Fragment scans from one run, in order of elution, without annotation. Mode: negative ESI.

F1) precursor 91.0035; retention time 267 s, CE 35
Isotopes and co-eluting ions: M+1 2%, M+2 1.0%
50.320:81.84 61.848:100.00 80.656:88.62 82.880:91.36

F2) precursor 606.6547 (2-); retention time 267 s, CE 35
78.959:46.34 96.969:9.30 111.019:15.22 158.925:25.42 173.556:12.67 272.957:11.22 305.018:7.50 312.950:7.65 323.029:8.04 384.984:15.70 402.994:37.04 424.976:7.86 606.653:100.00 810.311:15.11

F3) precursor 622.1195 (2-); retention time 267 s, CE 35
78.959:55.18 111.020:57.52 158.925:30.69 173.525:29.71 173.535:35.06 173.560:100.00 173.569:36.33 402.995:86.77 456.915:63.13 564.588:50.98 565.089:31.13 600.125:67.68 600.626:67.29 622.119:47.19

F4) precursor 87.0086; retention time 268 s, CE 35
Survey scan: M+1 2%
53.169:84.77 53.517:84.57 58.112:100.00 59.384:84.86 64.521:91.26 69.783:85.89 76.834:86.33 80.660:92.38 80.736:91.50

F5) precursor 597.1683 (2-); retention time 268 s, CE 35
78.959:100.00 96.969:12.85 111.019:16.84 158.925:42.72 176.936:14.25 272.957:15.43 323.029:13.98 384.984:19.92 402.994:40.55 403.997:10.44 404.999:10.91 442.195:14.13 587.660:15.37 597.167:78.02

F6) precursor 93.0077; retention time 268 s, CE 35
56.049:100.00 62.761:88.28 67.116:95.75 74.021:96.63

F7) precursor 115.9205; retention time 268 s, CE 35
51.012:41.58 99.925:100.00 111.987:40.89 115.920:85.55

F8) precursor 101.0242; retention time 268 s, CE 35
83.591:97.17 84.064:100.00 89.623:86.82

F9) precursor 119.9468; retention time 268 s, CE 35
58.123:6.93 61.988:100.00 67.723:6.82 76.138:7.03 89.018:7.25 93.896:7.40

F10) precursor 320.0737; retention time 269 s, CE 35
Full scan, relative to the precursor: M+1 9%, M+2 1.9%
61.988:100.00

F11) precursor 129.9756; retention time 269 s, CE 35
61.988:100.00

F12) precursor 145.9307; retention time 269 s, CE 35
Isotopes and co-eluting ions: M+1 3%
53.474:29.66 56.257:32.08 58.413:36.30 58.652:30.32 59.355:30.52 61.988:100.00 71.749:29.17 93.274:33.62 100.933:35.40 101.933:39.94 105.532:30.00 111.659:38.53 127.423:30.62 136.724:29.76

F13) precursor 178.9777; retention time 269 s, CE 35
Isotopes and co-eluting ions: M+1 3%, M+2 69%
65.013:17.32 90.998:100.00 108.974:18.91 126.114:15.59 134.988:99.46 178.977:29.71

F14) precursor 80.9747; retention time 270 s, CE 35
66.368:97.36 68.738:97.22 70.320:96.88 71.556:100.00

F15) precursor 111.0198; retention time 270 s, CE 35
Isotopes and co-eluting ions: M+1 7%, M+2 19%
70.974:43.19 94.912:40.36 94.915:38.77 111.020:100.00

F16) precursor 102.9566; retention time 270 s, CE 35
53.646:96.04 58.416:97.07 77.668:83.15 78.603:91.02 84.851:92.29 97.599:100.00 101.259:96.63

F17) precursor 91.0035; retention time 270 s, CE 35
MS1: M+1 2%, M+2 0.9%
51.628:100.00

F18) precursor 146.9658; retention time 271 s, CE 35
61.988:100.00

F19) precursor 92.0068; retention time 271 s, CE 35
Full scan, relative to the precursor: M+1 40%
56.550:81.25 56.568:76.22 58.314:86.87 63.077:85.60 68.261:77.20 69.717:84.47 73.171:83.25 83.706:100.00

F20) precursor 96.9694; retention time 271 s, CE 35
54.950:7.81 78.922:7.69 78.959:100.00 79.957:97.89

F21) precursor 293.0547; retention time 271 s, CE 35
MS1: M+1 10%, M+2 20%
57.674:62.70 58.443:58.06 61.889:56.84 64.411:54.44 85.586:57.47 86.542:57.57 96.365:54.93 99.412:55.62 108.568:68.12 111.723:60.60 135.259:55.18 151.688:63.53 173.542:100.00 248.295:55.13

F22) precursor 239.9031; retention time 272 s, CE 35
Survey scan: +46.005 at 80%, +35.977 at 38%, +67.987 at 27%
53.575:94.34 58.569:92.77 64.388:88.62 71.041:100.00 71.231:84.23 83.709:88.09 111.644:91.41 174.312:85.06 177.056:95.75 188.551:90.19 225.745:99.12

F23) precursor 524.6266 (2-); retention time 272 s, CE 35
73.805:24.65 78.959:43.31 111.019:32.40 128.071:30.96 158.925:35.45 189.088:53.37 300.120:25.34 332.399:25.39 347.834:29.03 402.995:78.66 415.214:24.73 495.644:23.75 524.626:100.00 614.577:25.29

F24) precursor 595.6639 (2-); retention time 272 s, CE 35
78.959:38.55 96.969:6.76 111.020:9.07 158.925:22.84 272.957:13.42 305.018:7.06 323.028:8.45 384.984:14.06 402.995:25.05 442.195:8.61 586.659:4.64 595.663:100.00 603.263:13.70 788.331:8.09

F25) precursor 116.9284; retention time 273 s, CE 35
57.011:3.55 73.029:18.48 99.925:100.00 116.928:86.47

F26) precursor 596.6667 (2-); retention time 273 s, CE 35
78.959:91.80 111.020:19.86 158.925:53.31 173.541:22.03 272.957:32.74 323.029:16.47 384.984:28.74 402.994:47.58 403.998:15.14 442.193:16.80 596.666:100.00 603.267:15.80 604.267:19.93 789.334:16.02

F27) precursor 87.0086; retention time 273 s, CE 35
57.938:85.99 62.338:94.97 66.422:100.00 69.858:88.18

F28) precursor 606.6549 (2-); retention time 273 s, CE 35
78.959:52.15 96.969:10.20 158.925:30.40 173.544:37.40 272.957:17.07 282.039:10.63 323.029:12.94 384.985:19.51 402.995:41.19 515.079:10.03 606.654:100.00 625.247:10.78 780.069:10.87 842.717:10.16

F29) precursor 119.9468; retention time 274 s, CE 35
50.948:7.11 54.567:7.12 61.027:7.49 61.284:7.47 61.988:100.00 74.820:7.13 75.869:7.26 97.795:7.77 106.197:7.18 115.469:6.94

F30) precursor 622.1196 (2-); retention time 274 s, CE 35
78.959:58.75 134.475:41.20 142.152:43.79 148.659:42.30 149.981:42.56 149.988:50.18 150.010:45.48 158.925:42.30 402.995:96.97 413.909:54.23 456.916:46.95 600.124:100.00 617.214:50.41 962.681:40.69

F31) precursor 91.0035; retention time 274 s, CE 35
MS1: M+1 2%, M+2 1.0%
53.925:87.50 57.622:96.24 60.364:90.23 76.386:100.00

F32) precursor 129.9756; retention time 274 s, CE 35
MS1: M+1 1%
61.988:100.00

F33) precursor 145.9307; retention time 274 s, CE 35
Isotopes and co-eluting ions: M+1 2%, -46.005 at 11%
52.903:30.42 56.618:22.71 61.988:100.00 69.223:24.07 70.379:26.29 70.640:23.22 73.127:30.69 88.681:27.76 107.162:32.40 119.800:27.71 128.758:30.79 133.705:27.91 135.508:28.10

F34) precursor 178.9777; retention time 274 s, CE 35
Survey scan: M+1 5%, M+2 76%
90.998:100.00 97.937:12.92 99.995:13.16 134.988:99.41

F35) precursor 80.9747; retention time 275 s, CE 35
66.744:93.85 67.454:85.06 68.032:100.00 74.420:91.41

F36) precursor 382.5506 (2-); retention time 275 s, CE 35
52.152:7.30 70.010:8.76 73.336:7.59 78.959:100.00 96.969:12.01 134.047:49.17 149.670:7.25 155.447:7.30 158.925:13.56 253.611:7.68 339.077:14.50 472.729:7.79 554.716:9.21 617.212:8.09

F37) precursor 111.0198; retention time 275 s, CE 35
52.817:100.00 54.487:93.51 63.385:86.18 63.926:82.57 76.985:96.78 88.114:83.40 106.418:89.45

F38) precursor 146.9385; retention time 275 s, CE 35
61.988:100.00

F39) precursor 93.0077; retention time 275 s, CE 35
56.055:78.37 73.317:87.89 78.675:100.00

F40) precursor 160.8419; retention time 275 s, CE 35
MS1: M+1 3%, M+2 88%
60.087:29.74 88.098:32.08 131.131:34.33 150.181:29.91 160.842:100.00

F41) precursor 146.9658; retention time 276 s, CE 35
61.988:100.00

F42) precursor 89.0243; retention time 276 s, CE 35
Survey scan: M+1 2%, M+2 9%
56.301:12.83 56.935:13.65 58.866:12.90 60.762:14.42 70.866:16.00 89.024:100.00

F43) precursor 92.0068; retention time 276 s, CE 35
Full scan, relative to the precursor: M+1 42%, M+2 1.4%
76.928:100.00 89.227:90.09

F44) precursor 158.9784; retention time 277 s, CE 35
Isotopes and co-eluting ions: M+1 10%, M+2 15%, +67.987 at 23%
68.995:18.49 102.988:100.00 130.983:81.79 135.867:11.79

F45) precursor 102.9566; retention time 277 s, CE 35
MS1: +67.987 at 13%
56.070:83.79 62.074:77.54 67.606:78.71 73.242:100.00 88.133:93.70 96.417:81.79

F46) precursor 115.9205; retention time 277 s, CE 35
50.940:45.78 95.907:43.55 99.925:86.23 115.920:100.00

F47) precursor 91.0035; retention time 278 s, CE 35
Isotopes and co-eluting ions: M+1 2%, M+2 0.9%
51.269:89.01 54.749:100.00 58.247:78.12 70.646:84.57 70.955:79.74 75.258:85.35

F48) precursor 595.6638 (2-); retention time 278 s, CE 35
78.959:43.07 96.969:7.93 111.020:9.39 158.925:25.20 176.935:5.76 272.957:14.20 305.017:6.37 323.029:7.62 384.984:12.78 402.995:25.59 442.193:10.39 595.663:100.00 603.263:13.01 788.332:9.61

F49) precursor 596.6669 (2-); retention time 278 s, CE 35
78.959:92.93 96.969:17.09 111.019:16.00 158.925:51.89 173.560:17.20 272.957:30.04 323.028:13.07 384.985:24.19 402.995:55.34 403.998:14.04 596.666:100.00 603.263:15.20 604.268:15.01 789.335:20.15

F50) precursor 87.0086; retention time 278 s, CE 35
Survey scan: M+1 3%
54.379:60.94 59.050:79.49 61.079:80.76 61.686:56.84 80.708:73.63 82.673:82.37 87.008:100.00

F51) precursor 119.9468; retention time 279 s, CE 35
55.029:7.06 61.988:100.00 63.007:6.59 92.953:7.92

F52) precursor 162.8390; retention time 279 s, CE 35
61.988:72.71 118.992:45.12 137.828:33.94 162.839:100.00

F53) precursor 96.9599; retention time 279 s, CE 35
55.074:7.46 78.959:93.46 79.957:63.67 84.937:5.93 96.960:100.00

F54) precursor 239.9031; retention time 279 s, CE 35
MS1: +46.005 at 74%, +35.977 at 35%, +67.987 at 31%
61.620:73.63 61.626:80.66 63.309:73.54 77.587:72.31 112.553:73.34 125.536:72.36 130.802:73.54 145.615:100.00 194.987:80.13 212.671:79.15 214.855:77.64 238.300:88.18

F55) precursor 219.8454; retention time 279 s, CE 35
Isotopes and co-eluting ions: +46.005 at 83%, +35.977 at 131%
51.778:62.74 57.463:61.57 63.479:54.69 84.287:59.52 95.378:55.76 105.687:60.21 108.348:62.55 112.343:57.13 129.867:100.00 147.650:67.63 150.002:98.14

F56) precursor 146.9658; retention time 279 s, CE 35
61.988:100.00

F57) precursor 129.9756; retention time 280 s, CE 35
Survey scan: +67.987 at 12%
61.988:100.00

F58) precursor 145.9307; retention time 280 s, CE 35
61.988:100.00 62.590:21.59 69.256:21.66 76.785:20.95

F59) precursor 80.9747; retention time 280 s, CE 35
50.729:89.50 52.611:91.89 56.226:84.28 57.274:90.58 60.515:100.00 70.889:96.88

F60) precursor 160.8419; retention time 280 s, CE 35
116.879:43.53 132.981:49.39 149.024:46.92 160.842:100.00

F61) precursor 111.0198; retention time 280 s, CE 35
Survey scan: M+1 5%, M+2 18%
58.507:80.62 73.340:76.51 76.496:78.22 80.751:91.21 80.753:80.71 111.020:100.00

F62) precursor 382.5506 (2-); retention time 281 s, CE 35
59.405:13.88 74.001:14.70 78.959:100.00 96.969:15.15 110.972:15.48 134.047:53.66 139.949:14.34 141.416:14.07 173.557:21.15 174.981:14.89 183.223:14.55 186.357:13.71 598.797:15.31 686.142:14.88

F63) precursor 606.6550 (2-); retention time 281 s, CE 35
55.421:12.32 71.796:11.93 78.959:71.73 97.065:11.68 158.925:30.98 168.561:13.02 272.957:17.71 287.496:11.77 384.985:20.15 402.994:33.35 606.655:100.00 952.945:13.82 953.051:14.07 1014.330:14.18

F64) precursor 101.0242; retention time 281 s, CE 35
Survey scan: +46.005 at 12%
67.026:90.92 67.979:88.87 80.917:93.36 80.920:100.00 88.064:97.22

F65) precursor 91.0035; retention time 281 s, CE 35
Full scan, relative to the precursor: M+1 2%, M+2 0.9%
62.106:100.00 69.689:98.58 71.931:97.51

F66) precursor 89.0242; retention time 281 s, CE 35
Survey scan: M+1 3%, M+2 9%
61.957:19.90 65.913:15.16 66.972:15.36 89.024:100.00

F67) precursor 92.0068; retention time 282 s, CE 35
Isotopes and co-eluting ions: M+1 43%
50.899:100.00 59.601:74.61 60.070:91.89 63.542:80.96 80.748:86.52 86.693:80.91

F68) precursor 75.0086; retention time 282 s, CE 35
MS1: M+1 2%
50.583:20.06 52.871:17.40 54.849:17.61 75.008:100.00

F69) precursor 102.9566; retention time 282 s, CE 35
53.814:96.97 55.348:91.55 56.414:82.76 59.013:93.41 87.487:91.89 99.798:100.00

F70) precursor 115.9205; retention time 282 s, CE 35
54.273:53.42 56.440:52.54 57.340:55.62 68.440:57.52 68.857:65.97 76.906:51.56 77.567:69.29 79.459:51.27 99.925:100.00 105.645:62.40

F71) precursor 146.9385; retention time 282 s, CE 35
61.988:100.00

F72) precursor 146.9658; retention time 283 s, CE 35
61.988:100.00

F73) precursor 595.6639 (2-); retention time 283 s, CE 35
78.959:31.42 96.969:5.71 111.020:8.10 158.925:22.05 272.957:10.52 305.018:7.14 323.029:6.89 384.984:11.30 402.995:25.85 442.193:8.19 586.657:6.20 595.663:100.00 603.264:11.04 788.333:7.20

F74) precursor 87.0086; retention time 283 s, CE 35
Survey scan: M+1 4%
57.823:93.02 58.281:98.83 69.195:79.93 72.943:86.96 73.262:83.01 78.004:100.00 84.405:81.25

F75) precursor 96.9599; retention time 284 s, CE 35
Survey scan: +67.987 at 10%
51.342:5.29 51.711:5.18 57.540:5.10 78.959:56.74 79.957:37.70 96.960:100.00

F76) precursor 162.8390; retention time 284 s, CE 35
61.988:43.68 91.099:23.33 109.857:28.54 122.095:26.78 162.839:100.00

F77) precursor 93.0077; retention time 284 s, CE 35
53.980:71.09 58.911:79.83 69.003:80.22 71.061:100.00

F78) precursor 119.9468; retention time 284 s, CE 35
58.502:8.29 59.327:7.67 61.988:100.00 63.831:8.69 63.881:7.71 66.777:7.68 89.319:9.69 102.331:8.07 102.871:7.48 110.366:10.05

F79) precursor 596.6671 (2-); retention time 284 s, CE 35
78.959:80.81 96.969:24.61 111.019:25.42 158.925:62.71 272.957:33.56 323.028:18.83 384.984:31.82 402.995:54.27 442.193:16.21 587.158:13.36 596.667:100.00 604.267:23.37 788.327:17.04 789.338:23.02

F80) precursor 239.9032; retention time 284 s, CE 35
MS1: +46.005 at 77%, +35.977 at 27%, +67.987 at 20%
76.907:73.93 119.134:74.95 149.990:100.00 150.017:87.21 199.964:76.32 209.175:73.10

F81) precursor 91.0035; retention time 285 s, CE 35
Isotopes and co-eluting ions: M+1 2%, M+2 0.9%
60.640:100.00 60.694:92.68

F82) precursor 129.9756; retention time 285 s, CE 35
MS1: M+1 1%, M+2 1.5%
61.988:100.00

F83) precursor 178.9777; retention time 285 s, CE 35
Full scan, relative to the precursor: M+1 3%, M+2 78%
67.063:18.21 90.998:100.00 134.988:93.12 158.051:20.40

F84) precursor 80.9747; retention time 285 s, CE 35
63.030:99.32 63.810:100.00

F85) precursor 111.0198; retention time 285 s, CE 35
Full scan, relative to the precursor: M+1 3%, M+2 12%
75.461:36.35 80.693:39.31 83.593:37.94 95.170:42.16 111.020:100.00

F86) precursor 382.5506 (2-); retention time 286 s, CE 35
50.852:10.47 66.458:9.45 75.805:9.76 75.857:10.21 78.959:100.00 83.456:12.13 84.539:10.89 128.073:9.38 134.047:29.54 158.925:24.40 172.057:10.50 187.386:10.75 472.608:9.98 475.095:10.46

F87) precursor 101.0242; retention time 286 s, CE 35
50.776:84.08 53.383:84.52 57.034:100.00 60.738:78.37 61.836:89.11 63.797:77.00 72.090:84.62 75.398:88.43

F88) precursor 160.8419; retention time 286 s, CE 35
104.986:49.76 106.858:33.69 108.021:28.52 132.981:43.68 160.842:100.00

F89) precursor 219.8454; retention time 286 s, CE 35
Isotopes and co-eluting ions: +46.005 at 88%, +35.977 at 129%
149.981:47.39 149.996:100.00 150.003:60.50 150.010:46.51 150.017:40.16

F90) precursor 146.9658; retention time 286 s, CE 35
61.988:100.00

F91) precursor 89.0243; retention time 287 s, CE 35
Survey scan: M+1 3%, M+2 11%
50.893:18.69 56.183:13.85 61.144:18.98 62.010:15.70 62.102:16.22 63.141:14.43 65.489:15.36 75.876:16.09 76.547:19.70 79.681:14.69 80.338:15.72 83.271:16.06 89.024:100.00

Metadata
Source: Vibrio cholerae
Mass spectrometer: Thermo Fusion Orbitrap
Method: rp neg
Material: bacterial cells
Strain: N16961 background
This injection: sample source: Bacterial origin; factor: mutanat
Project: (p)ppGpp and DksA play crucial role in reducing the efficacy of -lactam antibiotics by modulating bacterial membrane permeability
